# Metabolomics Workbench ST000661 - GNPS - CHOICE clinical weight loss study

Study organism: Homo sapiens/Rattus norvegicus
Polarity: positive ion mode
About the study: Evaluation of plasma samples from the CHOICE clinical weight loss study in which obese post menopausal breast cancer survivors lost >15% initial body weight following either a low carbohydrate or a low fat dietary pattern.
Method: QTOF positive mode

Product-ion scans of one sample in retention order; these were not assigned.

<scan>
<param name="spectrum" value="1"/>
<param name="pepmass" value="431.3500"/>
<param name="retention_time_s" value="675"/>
<peak_mz>237.083 195.036 116.968 165.090 134.978 166.094</peak_mz>
<intensity>100 78 25 5 4 4</intensity>
</scan>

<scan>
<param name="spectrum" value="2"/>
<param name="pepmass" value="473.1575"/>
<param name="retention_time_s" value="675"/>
<peak_mz>237.082 195.035 116.967 195.053 279.093 152.989</peak_mz>
<intensity>100 93 26 14 11 9</intensity>
</scan>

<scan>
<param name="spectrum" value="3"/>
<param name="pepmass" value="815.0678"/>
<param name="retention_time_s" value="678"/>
<peak_mz>603.035 621.041 797.062 427.015 815.067 521.451 560.977 621.001 797.116 549.496 577.515 232.986</peak_mz>
<intensity>100 75 63 54 45 6 6 6 5 5 3 3</intensity>
</scan>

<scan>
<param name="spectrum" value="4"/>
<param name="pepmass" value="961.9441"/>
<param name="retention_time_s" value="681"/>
<peak_mz>688.633 664.633 576.508 575.504 687.627 663.630 662.616 604.539 601.516 660.599 603.537 661.615 599.504 879.742 659.600 690.648 903.742 944.873 716.668 548.472 263.237 958.836</peak_mz>
<intensity>100 84 75 49 40 38 23 17 12 11 11 9 8 7 6 5 5 4 4 3 3 3</intensity>
</scan>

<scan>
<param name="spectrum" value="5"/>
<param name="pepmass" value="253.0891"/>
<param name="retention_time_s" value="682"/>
<peak_mz>195.036 116.968 59.064 134.978 253.089 152.989 114.952</peak_mz>
<intensity>100 85 42 8 7 4 3</intensity>
</scan>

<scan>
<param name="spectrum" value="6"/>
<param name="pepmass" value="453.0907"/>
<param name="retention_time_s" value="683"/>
<peak_mz>259.064 453.097 217.017 217.031</peak_mz>
<intensity>100 32 18 9</intensity>
</scan>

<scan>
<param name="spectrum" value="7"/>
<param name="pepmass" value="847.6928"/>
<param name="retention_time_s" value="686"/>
<peak_mz>550.491 576.506 574.490 602.521 548.475 549.487 575.502 547.470 573.485 601.518 830.732 812.720 263.236 604.538 845.078</peak_mz>
<intensity>100 76 73 70 65 59 38 36 33 28 22 4 4 4 3</intensity>
</scan>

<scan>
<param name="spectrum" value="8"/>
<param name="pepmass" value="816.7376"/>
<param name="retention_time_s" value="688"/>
<peak_mz>519.441 599.503 799.681 517.424 601.518 573.490 545.456 521.455 571.472 575.500</peak_mz>
<intensity>100 61 26 9 8 6 6 5 4 3</intensity>
</scan>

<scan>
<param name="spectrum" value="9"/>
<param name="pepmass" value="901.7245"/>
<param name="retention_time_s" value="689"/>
<peak_mz>602.522 604.537 601.519 603.534 884.778 600.506 599.502 621.484</peak_mz>
<intensity>100 59 54 33 22 8 4 3</intensity>
</scan>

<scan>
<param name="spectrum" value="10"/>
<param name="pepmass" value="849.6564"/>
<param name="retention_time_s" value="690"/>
<peak_mz>576.508 575.504 552.507 550.491 551.503 578.522 549.487 604.538 577.517 603.534 832.747</peak_mz>
<intensity>100 50 37 33 22 21 19 14 12 6 4</intensity>
</scan>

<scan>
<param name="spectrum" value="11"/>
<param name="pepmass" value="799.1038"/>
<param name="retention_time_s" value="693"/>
<peak_mz>411.046 217.017 605.075 799.101 587.062 781.107</peak_mz>
<intensity>100 61 28 10 7 3</intensity>
</scan>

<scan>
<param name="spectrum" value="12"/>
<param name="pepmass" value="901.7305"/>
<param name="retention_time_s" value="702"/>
<peak_mz>602.523 604.537 601.519 603.534 884.778 600.506 599.503 898.936 621.485</peak_mz>
<intensity>100 59 54 34 22 7 4 4 3</intensity>
</scan>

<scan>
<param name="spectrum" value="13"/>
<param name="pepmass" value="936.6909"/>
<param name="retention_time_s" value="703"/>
<peak_mz>851.708 878.732 854.730 848.646 918.729 876.709 607.562 571.477 636.607 853.723 877.716 663.638 589.518 847.637 601.515 133.983 919.795 651.536 639.523 626.513 933.883</peak_mz>
<intensity>100 71 55 21 17 10 5 5 5 4 4 4 4 4 3 3 3 3 3 3 3</intensity>
</scan>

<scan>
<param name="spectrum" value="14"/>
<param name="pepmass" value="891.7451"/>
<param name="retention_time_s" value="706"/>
<peak_mz>891.741 592.538 591.534 604.539 603.534 618.554 590.520 594.551 578.520 593.551 577.521 576.514 59.064 589.520 874.776 618.517 606.542 605.544 611.501 575.496 617.547 609.536</peak_mz>
<intensity>100 10 7 6 4 2 2 2 2 1 1 1 1 1 1 1 1 1 1 1 1 1</intensity>
</scan>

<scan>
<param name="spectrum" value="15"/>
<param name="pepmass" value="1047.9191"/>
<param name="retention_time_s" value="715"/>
<peak_mz>1047.931 853.726 195.035 217.017 877.727</peak_mz>
<intensity>100 23 1 1 1</intensity>
</scan>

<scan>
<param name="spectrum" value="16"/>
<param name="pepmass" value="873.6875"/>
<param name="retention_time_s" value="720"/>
<peak_mz>576.507 600.507 575.504 856.749 599.504 574.491 602.523 573.487 601.519 578.522 873.695 838.738 871.004 263.237</peak_mz>
<intensity>100 61 55 38 28 22 22 12 10 4 4 4 3 3</intensity>
</scan>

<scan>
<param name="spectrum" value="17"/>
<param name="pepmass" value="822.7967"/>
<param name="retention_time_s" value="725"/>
<peak_mz>549.488 577.519 523.471 551.502 548.475 576.507 521.457 524.475 525.478 605.547</peak_mz>
<intensity>100 62 51 23 6 5 5 4 4 4</intensity>
</scan>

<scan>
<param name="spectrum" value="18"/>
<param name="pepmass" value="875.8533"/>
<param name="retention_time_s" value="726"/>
<peak_mz>602.523 576.507 578.522 575.504 577.519 601.519 858.764 604.538 603.534 873.009 840.751 263.237</peak_mz>
<intensity>100 96 83 57 51 51 24 14 7 6 4 4</intensity>
</scan>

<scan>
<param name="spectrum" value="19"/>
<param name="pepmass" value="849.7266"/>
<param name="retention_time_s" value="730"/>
<peak_mz>576.507 575.503 552.506 550.491 578.521 551.503 549.488 604.537 577.518 603.533 832.748</peak_mz>
<intensity>100 49 38 34 22 22 19 14 11 6 4</intensity>
</scan>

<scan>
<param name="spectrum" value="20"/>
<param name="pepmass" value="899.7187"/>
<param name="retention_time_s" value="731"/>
<peak_mz>602.522 600.506 601.518 882.762 599.503 604.538 864.751 896.936</peak_mz>
<intensity>100 61 54 45 32 4 3 3</intensity>
</scan>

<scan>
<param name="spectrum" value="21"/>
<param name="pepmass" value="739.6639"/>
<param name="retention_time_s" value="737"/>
<peak_mz>739.665 550.490 466.395 494.430 522.461 440.383 465.392 578.522 493.427 439.378 521.448 467.414 704.576 468.408 549.483 549.497 552.508 466.363 577.521 523.473</peak_mz>
<intensity>100 16 14 12 12 11 10 10 7 6 4 4 4 4 3 2 1 1 1 1</intensity>
</scan>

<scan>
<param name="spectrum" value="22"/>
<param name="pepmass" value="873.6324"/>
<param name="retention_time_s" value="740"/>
<peak_mz>576.507 575.504 600.507 856.748 599.504 574.491 602.523 573.488 601.519 578.521 855.744 263.237 838.740</peak_mz>
<intensity>100 59 59 35 29 20 20 12 10 4 3 3 3</intensity>
</scan>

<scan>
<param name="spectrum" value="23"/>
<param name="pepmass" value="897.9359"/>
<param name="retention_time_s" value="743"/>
<peak_mz>600.508 599.504 880.749 602.522 576.507 598.492 601.519 575.503 894.925 862.738 597.488</peak_mz>
<intensity>100 51 50 7 7 7 4 4 3 3 3</intensity>
</scan>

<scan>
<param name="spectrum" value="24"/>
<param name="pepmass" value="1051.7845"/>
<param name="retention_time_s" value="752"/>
<peak_mz>1051.785 195.036 857.751 881.758 116.968 856.747 908.779 905.758</peak_mz>
<intensity>100 55 11 4 3 3 2 2</intensity>
</scan>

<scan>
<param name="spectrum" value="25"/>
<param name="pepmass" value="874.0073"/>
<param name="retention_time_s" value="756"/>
<peak_mz>576.508 600.508 575.504 856.749 599.504 574.492 602.523 573.489 601.520 578.523 871.005 838.738 263.237</peak_mz>
<intensity>100 62 55 43 28 23 23 12 11 4 4 4 3</intensity>
</scan>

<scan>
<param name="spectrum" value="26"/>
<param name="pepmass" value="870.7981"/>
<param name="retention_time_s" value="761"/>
<peak_mz>573.487 599.503 853.728 575.503 597.487 571.472 549.488 601.519 835.718</peak_mz>
<intensity>100 60 36 17 13 6 5 4 3</intensity>
</scan>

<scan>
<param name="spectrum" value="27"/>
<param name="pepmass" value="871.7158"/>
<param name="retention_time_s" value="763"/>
<peak_mz>574.491 600.507 573.488 854.731 599.504 576.506 598.490 575.504 572.475 597.487 836.725 602.521 550.492 571.470 263.236</peak_mz>
<intensity>100 65 51 47 27 17 13 10 6 5 5 4 4 3 3</intensity>
</scan>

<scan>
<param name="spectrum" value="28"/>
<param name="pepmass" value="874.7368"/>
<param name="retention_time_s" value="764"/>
<peak_mz>601.519 575.504 577.518 857.758 603.533 576.507 600.507 263.237 872.010</peak_mz>
<intensity>100 100 89 19 14 9 5 4 3</intensity>
</scan>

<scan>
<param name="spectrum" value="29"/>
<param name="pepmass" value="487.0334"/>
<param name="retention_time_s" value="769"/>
<peak_mz>427.009 232.981 324.906 487.034 445.025 146.873 148.888 442.997 426.916</peak_mz>
<intensity>100 28 26 12 10 7 5 4 4</intensity>
</scan>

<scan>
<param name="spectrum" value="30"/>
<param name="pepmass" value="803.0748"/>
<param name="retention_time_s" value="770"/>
<peak_mz>393.035 803.073 609.047 217.017</peak_mz>
<intensity>100 42 39 3</intensity>
</scan>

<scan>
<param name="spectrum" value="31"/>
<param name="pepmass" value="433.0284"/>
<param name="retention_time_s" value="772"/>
<peak_mz>239.000 433.028 217.017</peak_mz>
<intensity>100 31 10</intensity>
</scan>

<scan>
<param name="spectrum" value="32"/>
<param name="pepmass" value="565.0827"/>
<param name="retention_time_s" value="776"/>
<peak_mz>371.054 195.036 329.007 565.081 310.997 268.949 116.968</peak_mz>
<intensity>100 26 15 11 6 3 3</intensity>
</scan>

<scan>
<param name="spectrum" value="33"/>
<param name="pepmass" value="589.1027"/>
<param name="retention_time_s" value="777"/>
<peak_mz>395.073 201.044 589.100</peak_mz>
<intensity>100 43 11</intensity>
</scan>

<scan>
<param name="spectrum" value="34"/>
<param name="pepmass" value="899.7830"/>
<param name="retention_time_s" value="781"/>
<peak_mz>899.791 602.522 600.508 882.763 599.503 601.517 839.708 882.800 604.527 714.648 879.448 840.770 721.768 626.516 626.549 839.846 837.684 837.737</peak_mz>
<intensity>100 23 14 14 12 12 4 2 2 2 1 1 1 1 1 1 1 1</intensity>
</scan>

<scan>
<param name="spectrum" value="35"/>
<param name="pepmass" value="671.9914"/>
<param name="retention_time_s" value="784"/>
<peak_mz>441.987 618.003 636.017 671.989 477.966 339.883 195.034 371.874 615.994</peak_mz>
<intensity>100 72 42 29 14 9 7 4 4</intensity>
</scan>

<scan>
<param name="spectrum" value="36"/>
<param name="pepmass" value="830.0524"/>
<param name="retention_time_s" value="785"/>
<peak_mz>618.005 812.033 441.987 636.016 830.045</peak_mz>
<intensity>100 45 21 9 3</intensity>
</scan>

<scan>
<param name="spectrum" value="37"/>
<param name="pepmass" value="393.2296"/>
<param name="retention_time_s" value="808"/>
<peak_mz>149.023 195.035 393.230 232.983 261.142 314.977 351.167 376.260 293.003 116.971 216.948 167.034 197.045 269.888 199.148 310.150 310.168 217.020 374.984 310.973 113.132 293.034 309.190 84.083 351.203 279.164 375.081 314.924</peak_mz>
<intensity>100 54 28 20 17 16 15 15 15 12 11 10 10 10 9 9 9 8 8 8 7 7 6 6 6 6 5 5</intensity>
</scan>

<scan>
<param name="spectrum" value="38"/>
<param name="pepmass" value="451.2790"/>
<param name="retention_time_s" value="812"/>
<peak_mz>390.973 195.037 59.065 304.863 116.969 257.005 143.119 214.954 408.981</peak_mz>
<intensity>100 75 40 30 13 11 4 4 4</intensity>
</scan>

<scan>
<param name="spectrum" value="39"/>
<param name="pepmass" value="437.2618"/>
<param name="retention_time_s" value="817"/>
<peak_mz>437.259 195.035 59.063 256.963 116.967 316.977 272.905</peak_mz>
<intensity>100 70 54 28 22 4 4</intensity>
</scan>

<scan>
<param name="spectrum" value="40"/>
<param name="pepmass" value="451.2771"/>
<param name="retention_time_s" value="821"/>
<peak_mz>451.274 390.972 195.035 59.063 116.968 304.861 214.953 390.998 306.882 408.981 257.165 196.043</peak_mz>
<intensity>100 93 84 50 15 12 10 9 8 5 4 3</intensity>
</scan>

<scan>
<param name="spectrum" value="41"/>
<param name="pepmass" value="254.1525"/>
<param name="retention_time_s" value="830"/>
<peak_mz>196.039 116.968 195.035 59.063 117.972 60.066 127.086 212.105 212.139 134.979 153.031 85.041 153.101 170.093 88.937 84.083 170.055 114.952</peak_mz>
<intensity>100 83 67 45 41 22 11 8 5 5 5 5 4 4 4 3 3 3</intensity>
</scan>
